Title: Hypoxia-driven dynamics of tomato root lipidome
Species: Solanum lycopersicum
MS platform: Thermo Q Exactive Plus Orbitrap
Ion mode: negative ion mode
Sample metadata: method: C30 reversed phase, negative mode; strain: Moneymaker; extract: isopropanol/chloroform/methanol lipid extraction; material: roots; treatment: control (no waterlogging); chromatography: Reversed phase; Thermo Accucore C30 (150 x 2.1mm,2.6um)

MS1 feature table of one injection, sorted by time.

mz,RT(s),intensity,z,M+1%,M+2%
158.968,459,1.8e5,-,-,-
158.969,459,1.7e5,-,-,-
403.307,459,1.4e5,-,-,-
112.946,459,1.3e5,-,-,-
260.906,459,1.0e5,-,-,-
477.295,459,8.3e4,1,34,-
117.924,460,2.7e5,-,-,-
159.039,460,1.4e5,-,-,-
838.525,462,7.4e4,-,-,-
159.982,462,6.7e4,-,-,-
482.364,462,6.2e4,-,-,-
112.981,463,9.9e4,-,-,-
112.980,465,1.3e5,-,-,-
341.270,465,6.8e4,-,-,-
115.916,467,1.8e5,-,-,-
513.380,467,1.8e5,1,30,-
613.433,467,1.2e5,1,37,-
160.892,467,8.8e4,-,-,-
144.867,468,9.6e4,-,-,-
335.912,468,9.5e4,-,-,-
605.407,470,3.3e5,1,36,-
116.886,470,1.0e5,-,-,-
127.039,470,7.9e4,-,-,-
668.475,470,7.3e4,-,-,-
641.428,471,4.0e5,1,42,13
561.380,471,2.6e5,1,33,-
115.915,471,1.9e5,-,-,-
667.443,471,6.7e4,-,-,-
264.197,471,5.9e4,-,-,-
642.347,473,9.1e4,-,-,-
628.295,473,7.6e4,-,-,-
834.551,482,8.2e4,-,-,-
158.911,482,7.1e4,-,-,-
116.887,482,6.8e4,-,-,-
113.023,484,2.0e5,-,-,-
115.915,484,1.9e5,-,-,-
747.502,484,6.1e4,-,-,-
115.960,486,2.0e5,-,-,-
159.039,486,1.2e5,-,-,-
144.978,486,1.1e5,-,-,-
116.968,486,1.1e5,-,-,-
117.924,487,2.7e5,-,-,-
144.928,487,1.1e5,-,-,-
610.410,489,1.3e5,1,54,-
119.933,489,6.9e4,-,-,-
627.448,492,3.9e5,1,29,-
130.928,494,4.5e5,-,-,-
605.406,494,3.6e5,1,39,-
113.023,494,1.9e5,-,-,-
158.981,494,1.3e5,-,-,-
204.882,494,6.2e4,-,-,-
314.861,494,6.1e4,-,-,-
100.925,495,6.3e5,-,-,-
115.915,495,2.1e5,-,-,-
832.535,495,1.5e5,1,62,-
144.916,495,1.2e5,-,-,-
112.980,495,1.2e5,-,-,-
159.893,495,1.1e5,-,-,-
746.499,495,1.0e5,-,-,-
132.917,495,6.6e4,-,-,-
134.921,497,3.0e5,-,-,-
115.924,497,1.8e5,-,-,-
158.969,498,1.3e5,-,-,-
115.941,498,8.5e4,-,-,-
499.365,498,7.6e4,-,-,-
527.396,500,1.2e5,1,33,-
580.362,501,5.8e5,1,32,6
115.879,501,2.0e5,-,-,-
707.405,501,1.0e5,-,-,-
132.927,501,6.6e4,-,-,-
449.364,503,8.3e4,-,-,-
443.824,503,6.4e4,-,-,-
522.357,506,4.5e5,1,28,-
144.928,506,1.0e5,-,-,-
625.433,506,7.8e4,1,24,-
117.924,508,2.6e5,-,-,-
734.478,508,1.5e5,1,50,-
923.506,508,1.1e5,1,59,-
116.886,508,9.8e4,-,-,-
597.189,508,6.0e4,1,55,-
842.555,509,9.2e4,1,48,-
841.543,511,7.6e4,-,-,-
130.928,513,4.6e5,-,-,-
744.483,513,2.3e5,1,54,-
242.906,514,1.4e5,-,-,-
148.938,514,1.1e5,-,-,-
115.880,516,1.7e5,-,-,-
840.540,516,1.6e5,-,-,-
112.946,516,1.2e5,-,-,-
144.867,516,8.1e4,-,-,-
327.291,517,2.8e5,1,18,-
729.179,517,1.4e5,-,-,-
731.176,517,1.1e5,1,53,-
797.166,517,7.1e4,-,-,-
513.380,519,2.2e5,1,39,-
730.179,519,1.3e5,-,-,-
461.364,522,1.8e5,-,-,-
144.917,522,9.8e4,-,-,-
144.980,522,9.2e4,-,-,-
134.921,525,2.7e5,-,-,-
116.924,525,1.4e5,-,-,-
206.883,525,7.4e4,-,-,-
564.367,525,7.1e4,-,-,-
158.892,525,6.7e4,-,-,-
115.916,527,1.5e5,-,-,-
228.906,527,1.1e5,-,-,-
754.502,527,9.1e4,-,-,-
399.348,529,1.9e5,1,19,-
752.488,529,1.2e5,1,42,-
695.475,529,9.2e4,-,-,-
198.864,530,2.6e5,-,-,-
118.935,530,2.2e5,-,-,-
100.925,532,6.1e5,-,-,-
260.899,532,2.7e5,-,-,-
113.023,532,2.2e5,-,-,-
542.165,532,2.2e5,1,43,-
202.857,532,1.4e5,-,-,-
248.960,532,1.2e5,-,-,-
280.898,532,9.3e4,-,-,-
157.983,532,6.4e4,-,-,-
336.856,533,2.5e5,-,-,-
274.896,533,1.9e5,-,-,-
115.960,533,1.9e5,-,-,-
112.980,533,1.5e5,-,-,-
116.931,533,1.1e5,-,-,-
332.855,533,9.5e4,-,-,-
116.969,533,9.1e4,-,-,-
639.448,533,8.7e4,1,48,-
116.887,533,7.2e4,-,-,-
320.861,533,6.0e4,-,-,-
113.988,536,4.9e5,-,-,-
201.858,536,4.8e5,1,6,-
256.906,536,4.4e5,-,-,-
160.917,536,3.5e5,-,-,-
330.857,536,1.5e5,-,-,-
338.858,536,1.1e5,-,-,-
527.396,538,5.9e5,-,-,-
593.406,538,2.7e5,1,40,-
334.855,538,1.9e5,-,-,-
158.967,538,1.9e5,-,-,-
158.981,538,1.9e5,-,-,-
283.264,538,1.8e5,1,14,-
333.856,538,1.6e5,-,-,-
158.968,538,1.5e5,-,-,-
329.270,538,1.3e5,-,-,-
156.894,538,8.5e4,-,-,-
192.890,538,8.4e4,-,-,-
160.892,538,8.2e4,-,-,-
294.180,538,7.7e4,-,-,-
399.184,538,5.9e4,-,-,-
158.909,540,1.7e5,-,-,-
112.945,540,1.5e5,-,-,-
112.980,540,1.5e5,-,-,-
159.039,540,1.4e5,-,-,-
221.878,540,1.4e5,-,-,-
953.549,540,1.2e5,1,66,-
184.889,540,1.0e5,-,-,-
644.181,540,1.0e5,1,40,-
186.887,540,7.3e4,-,-,-
193.086,540,6.1e4,-,-,-
619.422,543,3.9e5,1,50,-
655.479,543,7.1e4,1,49,-
528.399,544,2.1e5,1,28,-
683.474,546,2.4e5,1,47,11
152.034,546,7.2e4,-,-,-
624.425,549,6.1e5,1,35,9
655.443,549,6.2e4,1,41,-
261.914,551,9.4e4,-,-,-
112.998,551,6.7e4,-,-,-
399.348,552,1.3e5,1,28,-
134.921,554,2.4e5,-,-,-
193.038,554,1.1e5,-,-,-
820.514,554,8.9e4,-,-,-
837.484,556,3.9e5,1,62,-
338.858,556,1.1e5,-,-,-
116.924,557,1.3e5,-,-,-
246.824,557,6.1e4,-,-,-
100.925,559,5.2e5,-,-,-
304.899,559,1.7e5,-,-,-
197.856,559,9.9e4,-,-,-
594.378,560,2.5e5,1,34,-
653.464,560,1.1e5,1,40,-
112.998,560,7.5e4,-,-,-
112.981,562,1.5e5,-,-,-
633.437,564,1.2e5,1,35,-
818.555,564,1.1e5,1,51,-
144.916,565,9.2e4,-,-,-
842.556,565,9.1e4,1,64,-
112.980,567,1.6e5,-,-,-
158.968,567,1.4e5,-,-,-
335.856,567,1.1e5,-,-,-
683.475,567,9.5e4,-,-,-
903.457,567,8.2e4,1,69,-
588.431,568,1.5e5,1,21,-
669.494,568,8.2e4,-,-,-
267.160,568,6.3e4,-,-,-
732.462,568,5.9e4,-,-,-
130.928,570,4.2e5,-,-,-
608.394,570,1.7e5,1,39,-
669.459,570,1.6e5,1,47,-
